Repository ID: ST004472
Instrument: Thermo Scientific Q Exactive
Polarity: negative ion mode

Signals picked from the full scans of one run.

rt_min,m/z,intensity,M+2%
4.40,315.196,2.3e4,-
4.40,124.051,2.3e4,-
4.40,251.059,2.2e4,-
4.40,97.004,2.2e4,-
4.40,233.023,2.1e4,-
4.40,187.061,1.9e4,-
4.40,229.144,1.9e4,-
4.40,211.097,1.9e4,-
4.40,256.093,1.8e4,-
4.41,241.030,8.0e4,-
4.41,128.999,7.6e4,-
4.41,248.034,6.0e4,-
4.41,185.118,5.9e4,-
4.41,278.994,5.1e4,-
4.41,243.046,4.7e4,-
4.41,108.902,4.6e4,-
4.41,196.018,4.5e4,-
4.41,70.946,3.3e4,-
4.41,97.066,3.2e4,-
4.41,72.943,3.1e4,-
4.41,110.899,2.7e4,-
4.41,185.045,2.6e4,-
4.41,280.992,2.3e4,-
4.41,245.043,2.2e4,-
4.41,226.006,2.0e4,-
4.41,164.997,1.9e4,-
4.41,154.062,1.9e4,-
4.41,126.950,1.9e4,-
4.41,206.020,1.8e4,-
4.41,141.055,1.7e4,-
4.41,236.026,1.2e5,-
4.41,145.040,1.1e5,-
4.41,151.051,9.0e4,-
4.41,171.077,6.3e4,-
4.41,311.022,6.3e4,-
4.41,130.996,4.9e4,-
4.41,215.092,4.5e4,-
4.41,329.175,4.5e4,-
4.41,124.040,4.4e4,-
4.41,260.052,4.4e4,-
4.41,96.922,4.4e4,-
4.41,225.026,4.1e4,-
4.41,201.113,2.9e4,-
4.41,253.075,2.8e4,-
4.41,254.114,2.5e4,-
4.41,199.097,2.5e4,-
4.41,190.970,2.4e4,-
4.41,327.067,2.4e4,-
4.41,307.121,2.4e4,-
4.41,227.129,2.3e4,-
4.41,198.088,2.2e4,-
4.41,233.033,1.9e4,-
4.41,173.081,1.9e4,-
4.41,226.083,1.9e4,-
4.41,153.067,1.8e4,-
4.41,187.134,1.7e4,-
4.41,278.975,1.6e4,-
4.42,275.045,1.2e5,-
4.42,136.040,7.9e4,-
4.42,435.202,7.1e4,-
4.42,263.045,7.0e4,-
4.42,108.045,6.2e4,-
4.42,159.066,6.1e4,-
4.42,196.842,5.6e4,-
4.42,150.056,5.3e4,-
4.42,199.134,4.9e4,-
4.42,127.076,4.7e4,-
4.42,139.076,4.7e4,-
4.42,99.045,4.5e4,-
4.42,168.103,4.2e4,-
4.42,141.092,3.9e4,-
4.42,238.023,3.8e4,-
4.42,323.117,3.5e4,-
4.42,264.021,3.4e4,-
4.42,250.048,3.4e4,-
4.42,198.839,3.2e4,-
4.42,119.025,2.9e4,-
4.42,201.076,2.7e4,-
4.42,236.177,2.4e4,-
4.42,313.019,2.3e4,-
4.42,182.057,2.2e4,-
4.42,252.045,2.1e4,-
4.42,214.029,2.1e4,-
4.42,176.997,1.8e4,-
4.42,206.155,1.8e4,-
4.42,192.967,1.7e4,-
4.42,140.035,1.6e4,-
4.42,161.035,5.5e4,-
4.42,351.111,4.3e4,-
4.42,87.020,4.1e4,-
4.42,148.040,4.0e4,-
4.42,211.061,3.5e4,-
4.42,332.916,3.1e4,-
4.42,314.022,2.9e4,-
4.42,250.166,2.8e4,-
4.42,391.297,2.5e4,-
4.42,125.097,2.1e4,-
4.42,312.908,2.1e4,-
4.42,268.049,2.1e4,-
4.42,143.035,1.7e4,-
